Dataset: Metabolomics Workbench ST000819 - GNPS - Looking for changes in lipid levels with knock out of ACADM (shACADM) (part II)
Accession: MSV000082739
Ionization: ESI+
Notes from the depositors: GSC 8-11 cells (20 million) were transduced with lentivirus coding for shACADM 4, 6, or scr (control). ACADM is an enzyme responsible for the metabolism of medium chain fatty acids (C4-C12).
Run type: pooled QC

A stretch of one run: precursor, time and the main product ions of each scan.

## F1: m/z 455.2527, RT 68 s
mz: [455.2521, 59.0636, 119.0860, 314.2437, 88.1140, 453.7304, 438.3458, 336.1702, 414.2974, 395.0740, 59.0849, 133.0624, 280.1566]
intensity: [999, 423, 48, 26, 19, 17, 14, 12, 11, 10, 10, 9, 9]

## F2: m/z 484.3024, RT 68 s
mz: [484.3069, 88.1124, 467.3548, 327.2036, 133.0868, 397.1984, 273.2425, 89.0616, 365.1408, 424.1914, 88.0778, 119.0850, 177.1108, 467.2612, 221.1370, 69.0481, 416.2031, 229.2169, 239.1467, 102.1301, 263.1309, 379.3011, 361.9416, 367.2682]
intensity: [999, 782, 659, 278, 135, 107, 76, 69, 60, 53, 53, 50, 48, 43, 42, 42, 35, 28, 26, 26, 23, 22, 22, 16]

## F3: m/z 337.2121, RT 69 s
mz: [59.0635, 337.2110, 133.0638, 159.1178, 279.0903, 187.1083, 319.2673, 236.1456, 216.9466, 277.2627, 119.0849, 254.1484, 201.0463, 320.2260, 145.1012]
intensity: [999, 936, 102, 86, 86, 68, 66, 52, 38, 36, 30, 25, 24, 21, 20]

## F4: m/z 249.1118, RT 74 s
mz: [133.0653, 249.1136, 105.0690, 231.0993, 219.1133, 132.1371, 143.0829, 107.0858, 103.0540, 79.0552, 118.1223, 234.1399, 190.0880, 159.1167, 166.1280, 187.1156]
intensity: [999, 428, 144, 89, 62, 57, 54, 48, 41, 34, 32, 30, 28, 28, 28, 24]

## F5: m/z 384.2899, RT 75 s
mz: [88.1133, 384.2853, 59.0638, 349.2711, 326.2325, 367.2627, 185.1544, 134.0697, 249.1103, 331.2990, 349.3173, 133.0692, 255.1171, 133.0630, 234.1161, 366.3162, 205.1211, 143.1071, 233.1859, 231.0992, 367.2867, 88.0739, 367.3222, 334.2995, 175.1120, 250.1217, 250.1065, 367.3610, 332.2605, 326.2976]
intensity: [999, 530, 200, 134, 66, 64, 62, 54, 53, 48, 45, 42, 42, 42, 40, 40, 39, 38, 37, 37, 37, 37, 30, 29, 28, 28, 27, 27, 26, 25]

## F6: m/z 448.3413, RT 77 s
mz: [431.1738, 448.3418, 375.1108, 223.0503, 335.1754, 319.0479, 279.1130, 271.2021]
intensity: [999, 857, 183, 76, 55, 53, 44, 29]

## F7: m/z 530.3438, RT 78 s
mz: [389.2675, 530.3379, 88.1133, 314.2786, 481.2547, 513.2997, 203.1786, 103.0408, 330.2773, 341.2921, 269.2249, 59.0637, 119.0870, 157.0495, 291.1573, 133.1046, 249.1093]
intensity: [999, 873, 246, 73, 61, 59, 53, 46, 45, 36, 32, 31, 30, 29, 23, 20, 20]

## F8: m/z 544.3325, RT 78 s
mz: [544.3343, 527.2981, 113.0963, 184.0735, 415.2137, 526.3378, 95.0874, 102.1277, 219.1742, 527.4131, 372.2314, 104.1100, 484.2571]
intensity: [999, 673, 502, 95, 35, 33, 26, 23, 21, 20, 19, 18, 15]

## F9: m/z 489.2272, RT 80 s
mz: [489.2250, 59.0634, 472.2796, 416.2115, 119.0853, 105.0713, 249.1100, 120.0897, 135.0785, 409.3730, 250.1101, 136.0839, 74.0975, 415.2107, 392.3423, 431.1766, 281.1386, 369.1729, 133.0626, 83.0520, 429.0569, 134.0684, 296.1183]
intensity: [999, 235, 91, 60, 43, 23, 21, 18, 13, 12, 11, 11, 11, 11, 11, 9, 9, 9, 8, 8, 8, 5, 5]

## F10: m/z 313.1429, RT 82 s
mz: [149.0230, 91.0553, 313.1397, 205.0855, 296.2336, 296.1469, 268.2648, 278.2141, 267.2180, 212.0957, 184.1073, 178.1259, 193.0994, 59.0657, 115.0492, 170.0437, 296.1845, 295.1360, 271.1638, 257.0632, 253.0353, 122.1044, 212.1471, 211.1534, 93.0680]
intensity: [999, 826, 666, 328, 86, 83, 82, 63, 53, 47, 44, 43, 37, 29, 29, 28, 28, 28, 26, 26, 26, 24, 23, 23, 21]

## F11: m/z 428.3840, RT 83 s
mz: [267.1617, 428.3842, 327.1832, 59.0628, 411.2162, 387.2284, 285.1736, 368.2214, 327.2193, 88.1135, 119.0849, 74.0980, 277.1418, 98.9765, 249.1520, 411.3202, 308.1903, 393.2683]
intensity: [999, 675, 389, 186, 100, 74, 45, 45, 42, 38, 29, 28, 26, 25, 25, 25, 25, 21]

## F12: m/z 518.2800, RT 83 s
mz: [88.1136, 459.2513, 146.9807, 313.2739, 415.2083, 119.0841, 88.0775, 103.0871, 501.2909, 427.2144, 132.1407, 501.3251, 501.2360, 477.1361, 417.2236, 346.2694, 86.0965, 184.0757, 293.1415, 281.1416]
intensity: [999, 777, 160, 158, 148, 110, 109, 107, 78, 72, 66, 56, 50, 44, 41, 37, 28, 27, 26, 25]

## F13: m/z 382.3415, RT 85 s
mz: [382.3421, 59.0639, 347.2231, 364.2650, 341.1961, 282.1347, 149.0247, 365.3069, 167.0363, 365.2731, 281.1825, 347.3092, 340.1421, 336.3212, 185.1305, 88.1142, 184.1150, 102.1313, 59.0880, 364.1411, 157.1086, 287.1734, 197.1272, 121.0928, 347.2644, 347.2842, 322.2916, 279.1732, 210.1865]
intensity: [999, 284, 107, 61, 59, 54, 53, 52, 41, 35, 31, 26, 25, 25, 25, 19, 19, 19, 18, 17, 17, 16, 13, 10, 9, 9, 8, 8, 7]

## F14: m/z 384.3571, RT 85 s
mz: [59.0629, 189.1270, 349.3096, 367.2567, 283.1398, 133.0650, 331.2928, 88.1130, 367.2030, 367.3126, 326.2914, 339.1953, 343.1931, 367.3464, 157.1029, 349.2689, 149.1351, 227.0789, 324.1744, 367.2776, 367.1313, 331.2486, 325.2821, 367.1624, 366.3138, 366.3380, 81.0743, 324.2786, 297.2325, 165.1018, 102.1239, 100.1174, 255.1164, 249.1618, 233.2241, 109.1007]
intensity: [999, 373, 340, 323, 281, 245, 236, 228, 207, 207, 205, 183, 180, 166, 149, 121, 105, 98, 97, 93, 83, 79, 78, 62, 62, 62, 58, 58, 56, 55, 55, 54, 52, 51, 49, 45]

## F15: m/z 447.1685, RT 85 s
mz: [447.1682, 267.1613, 327.1837, 391.1121, 387.2390, 259.0124, 387.2049, 327.2111, 223.0493, 147.1155, 279.1124, 271.2056, 335.1710, 241.0007, 335.0359, 285.1824, 159.0201, 267.2232]
intensity: [999, 548, 258, 60, 52, 49, 44, 33, 30, 29, 24, 19, 19, 15, 14, 13, 13, 12]

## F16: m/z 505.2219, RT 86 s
mz: [505.2229, 364.2890, 59.0649, 488.3388, 363.2887, 423.3270, 449.2544, 391.3492, 385.1414, 488.2466, 488.1874, 488.2997, 335.1678, 282.1288, 488.2092, 470.3627, 463.1938, 418.2537, 364.2569, 74.0978, 385.1705]
intensity: [999, 211, 204, 70, 66, 49, 39, 37, 36, 29, 23, 23, 15, 13, 12, 11, 11, 11, 10, 7, 5]

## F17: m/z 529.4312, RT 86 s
mz: [529.4324, 388.2921, 469.1476, 512.2966, 313.2707, 59.0624, 494.2899, 340.2933, 409.1759, 511.2800, 102.0539, 387.2753, 387.2927, 471.3742, 469.0626, 113.0986, 314.2570, 425.1052, 494.2663, 494.3548, 471.3917, 88.1132]
intensity: [999, 752, 306, 301, 241, 164, 154, 123, 90, 79, 76, 45, 37, 35, 29, 26, 24, 22, 18, 18, 18, 15]

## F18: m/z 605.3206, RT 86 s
mz: [605.3190, 389.3054, 588.3247, 59.0637, 570.3226, 264.1676, 476.2350, 263.1613, 207.1041, 425.1485, 177.1278, 208.1078, 273.1721]
intensity: [999, 334, 116, 62, 39, 29, 25, 23, 22, 21, 21, 16, 14]

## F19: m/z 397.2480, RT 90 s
mz: [397.2456, 59.0632, 133.0628, 207.1005, 263.1239, 296.1848, 119.0833, 135.0797, 362.2257, 304.6938, 388.7901, 133.0860, 334.3073, 317.2818, 379.1485, 337.2211, 271.1441, 88.1115, 171.1153, 380.2748, 379.2296, 57.0744, 74.0950, 271.1685, 100.1173, 156.1369, 338.9676, 336.9697, 135.0881]
intensity: [999, 599, 98, 94, 91, 90, 84, 68, 54, 51, 44, 39, 38, 37, 29, 28, 25, 25, 22, 22, 22, 21, 19, 19, 15, 14, 14, 14, 13]

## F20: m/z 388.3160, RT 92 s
mz: [371.3162, 59.0621, 371.2292, 129.0523, 371.2918, 101.0589, 147.0659, 353.2537, 89.0618, 371.2097, 371.2587, 328.0804, 74.0985, 259.1903, 328.1801, 241.1764, 237.1624, 88.1117, 177.1171, 268.1711, 133.0869, 71.0883, 111.0422, 106.0737, 370.2885, 121.0975, 111.0463, 371.1934, 286.9235, 59.0849]
intensity: [999, 817, 710, 693, 231, 187, 176, 175, 163, 154, 154, 120, 113, 107, 96, 83, 82, 79, 71, 65, 61, 56, 56, 55, 51, 29, 28, 26, 23, 20]

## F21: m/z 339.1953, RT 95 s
mz: [189.1262, 133.0641, 339.1965, 256.9652, 322.2119, 196.9173, 98.9761, 145.1032, 59.0621, 278.9631, 322.3244, 105.0711, 158.9993]
intensity: [999, 438, 153, 56, 36, 35, 33, 29, 24, 23, 22, 22, 20]

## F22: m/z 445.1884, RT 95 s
mz: [445.1886, 389.1259, 223.0505, 333.0622, 59.0642, 271.2061, 335.1771, 297.1217, 257.0309, 243.1754, 279.1172, 147.0194, 215.1471, 279.1053, 159.0776, 241.1919, 428.2694, 83.0508, 428.1253, 57.0752, 156.9782, 129.0111, 241.0686, 239.0233, 385.2647, 187.1467, 177.0608]
intensity: [999, 171, 59, 46, 45, 40, 29, 25, 24, 20, 20, 15, 13, 12, 10, 9, 9, 9, 8, 7, 6, 6, 6, 6, 6, 5, 5]

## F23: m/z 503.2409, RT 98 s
mz: [503.2400, 59.0640, 88.1140, 119.0826, 486.2902, 383.1920, 105.0714, 89.1147, 293.1215, 406.3607, 362.2700, 383.1418, 340.2844, 445.1985, 133.0640, 367.1912, 361.1741, 323.2289, 416.2068, 119.0470, 297.0613, 120.0864, 460.2440, 248.1684, 416.3440, 415.2101, 233.1135, 281.1343, 249.1059, 229.0873, 221.1296, 397.1725, 157.0990]
intensity: [999, 114, 56, 51, 49, 32, 27, 19, 17, 16, 14, 13, 12, 11, 11, 10, 10, 10, 10, 10, 9, 9, 9, 8, 8, 8, 8, 7, 6, 6, 6, 5, 5]

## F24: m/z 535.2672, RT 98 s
mz: [535.2677, 59.0639, 435.1729, 229.0036, 477.1986, 518.2939, 477.2248, 475.3018, 363.1749, 533.5609, 476.2302]
intensity: [999, 173, 20, 11, 9, 7, 7, 6, 6, 6, 6]

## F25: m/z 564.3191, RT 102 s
mz: [564.3191, 88.1135, 547.2661, 413.1964, 477.2130, 279.1193, 435.1635, 229.0022, 133.0642, 119.0854, 435.1799, 74.0990, 379.0931, 365.3059, 133.0864, 183.0405, 547.3148, 423.3194, 261.1097, 547.3389, 491.2225, 477.2952, 263.1213, 259.0914, 435.1407, 411.1673]
intensity: [999, 250, 108, 96, 53, 48, 44, 31, 29, 26, 19, 14, 13, 13, 12, 10, 8, 7, 6, 6, 5, 5, 5, 5, 5, 5]

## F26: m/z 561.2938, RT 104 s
mz: [561.2979, 501.1777, 59.0623, 544.3937, 502.2333, 377.0854, 430.3335, 501.2106, 464.4268, 433.1620, 397.1494, 343.1870, 501.1016, 123.0751, 439.0761, 404.2527, 133.0860, 59.0767, 104.1131, 97.0800, 85.0770, 451.1610, 441.1265, 430.3086]
intensity: [999, 125, 65, 63, 35, 31, 26, 21, 20, 20, 19, 18, 14, 14, 13, 13, 11, 11, 10, 9, 9, 7, 7, 7]

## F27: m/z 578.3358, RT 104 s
mz: [578.3361, 88.1135, 518.2512, 457.2013, 533.2867, 119.0877, 435.1584, 237.1648, 102.1308, 435.1782, 229.0015, 491.2338, 399.2144, 491.2152, 279.1246, 133.0610, 165.0256, 561.2684, 533.3421, 377.0878, 235.1360, 561.3094, 309.1275, 309.1419, 433.1640, 561.3394, 548.2921, 175.0591, 543.2668, 533.3130, 517.1469, 433.1458, 413.1909, 379.1004, 101.1066, 477.2029]
intensity: [999, 181, 137, 119, 53, 45, 39, 32, 30, 27, 26, 17, 16, 15, 15, 14, 14, 14, 13, 13, 12, 11, 10, 10, 10, 9, 9, 8, 7, 7, 7, 6, 6, 6, 6, 5]

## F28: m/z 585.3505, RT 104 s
mz: [585.3519, 171.1464, 59.0651, 473.2732, 498.2810, 113.0931, 443.2946, 415.2245, 550.3238, 473.2519]
intensity: [999, 117, 107, 66, 51, 22, 21, 15, 6, 6]

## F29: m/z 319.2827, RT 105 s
mz: [259.0859, 151.0943, 81.0665, 88.1137, 302.1991, 243.2215, 218.0956, 302.2154, 301.2096, 277.1700, 258.8747, 301.2826, 95.0870, 236.1442, 179.0741, 147.1135, 137.0561, 135.0887, 55.0617, 133.0872, 175.0934, 133.0630, 123.1181, 59.0638]
intensity: [999, 954, 838, 777, 720, 645, 611, 540, 539, 517, 500, 449, 389, 318, 277, 251, 242, 240, 230, 179, 137, 119, 115, 80]

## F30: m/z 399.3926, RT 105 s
mz: [336.3236, 399.3907, 299.1566, 319.3008, 199.0723, 301.2845, 381.3221, 59.0638, 382.1943, 364.3260, 341.3001, 88.1128, 101.0962, 83.0826, 341.3193, 102.0928, 74.0982, 95.0874, 358.1624, 133.0597]
intensity: [999, 447, 209, 197, 120, 82, 78, 66, 54, 52, 42, 39, 38, 32, 28, 28, 27, 24, 23, 20]

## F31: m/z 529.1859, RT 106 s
mz: [529.1838, 473.1265, 488.2053, 511.2593, 266.9669, 485.1706, 59.0626]
intensity: [999, 784, 71, 63, 33, 26, 24]

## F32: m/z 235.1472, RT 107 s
mz: [220.1248, 235.1502, 179.1062, 205.1002, 218.1122, 219.1152, 189.0623, 57.0779, 190.0721, 218.1528, 98.9793, 202.0887, 217.1961, 93.0653, 118.1203, 204.0930, 203.0841]
intensity: [999, 973, 315, 262, 87, 73, 54, 37, 34, 33, 32, 28, 25, 24, 21, 21, 21]

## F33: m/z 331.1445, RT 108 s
mz: [235.1485, 220.1236, 331.1430, 313.1347, 314.1491, 223.1503, 149.0233, 150.0254, 91.0560, 237.1607, 257.2657, 222.1444, 92.0611, 98.9818, 207.1196, 205.1031, 206.0873, 313.2641, 234.1447, 314.1960, 176.9892, 281.1095]
intensity: [999, 635, 262, 148, 112, 76, 69, 55, 50, 47, 43, 43, 42, 36, 35, 32, 31, 30, 29, 28, 27, 21]

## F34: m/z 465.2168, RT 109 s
mz: [235.1479, 331.1453, 465.2149, 237.1633, 220.1236, 259.0143, 313.1319, 197.0710, 223.1471, 119.0847, 281.1067, 213.0516, 299.1194, 409.1207, 225.0674, 249.1561, 145.1009, 165.0465, 167.0605, 131.0847, 405.1559, 149.0524, 143.0846, 236.1497, 129.0691, 222.1416]
intensity: [999, 713, 627, 316, 303, 101, 91, 83, 80, 77, 74, 57, 56, 51, 46, 40, 36, 36, 34, 33, 31, 28, 27, 25, 23, 23]

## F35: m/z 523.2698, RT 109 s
mz: [523.2682, 59.0640, 184.0735, 505.3465, 185.0740, 104.1079, 443.3005, 235.1449, 183.0378, 105.1156, 229.0008, 506.3487, 505.3750]
intensity: [999, 205, 101, 48, 34, 22, 9, 9, 8, 6, 6, 5, 5]

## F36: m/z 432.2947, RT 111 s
mz: [415.2098, 119.0855, 135.0817, 228.1941, 281.1359, 107.0880, 147.0646, 211.1686, 244.1886]
intensity: [999, 387, 167, 128, 92, 32, 29, 25, 24]

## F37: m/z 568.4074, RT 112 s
mz: [510.3521, 568.4063, 184.0718, 492.3410, 104.1069]
intensity: [999, 131, 128, 74, 24]

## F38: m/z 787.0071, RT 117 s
mz: [532.3359, 787.0081, 473.2632, 510.3548, 533.3398]
intensity: [999, 304, 191, 36, 31]

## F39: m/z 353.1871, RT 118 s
mz: [353.1871, 336.3246, 319.2993, 83.0509, 301.2892, 147.1170, 159.0199, 95.0874, 81.0708, 318.2869, 55.0574, 123.1180, 109.1018, 211.0515]
intensity: [999, 703, 185, 76, 70, 39, 30, 26, 24, 22, 19, 18, 17, 17]

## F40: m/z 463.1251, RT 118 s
mz: [281.0493, 223.0625, 342.0187, 445.3627, 371.1051, 355.0769, 446.1015, 297.0901, 430.0860, 207.0310, 445.1790, 445.0941, 429.0811, 420.2538, 446.1263, 267.0050, 380.2272, 427.3698, 111.0878, 428.3140, 149.0395, 265.0194, 147.0659, 403.3578, 137.0606, 341.0177, 341.0385, 73.0496, 151.0706, 266.9970, 428.2541, 59.0678, 343.0419, 265.0102, 177.0931, 446.2424]
intensity: [999, 557, 418, 393, 383, 305, 297, 295, 253, 189, 155, 129, 127, 125, 123, 100, 95, 95, 90, 76, 75, 75, 74, 74, 72, 68, 68, 63, 60, 60, 51, 47, 45, 40, 33, 32]
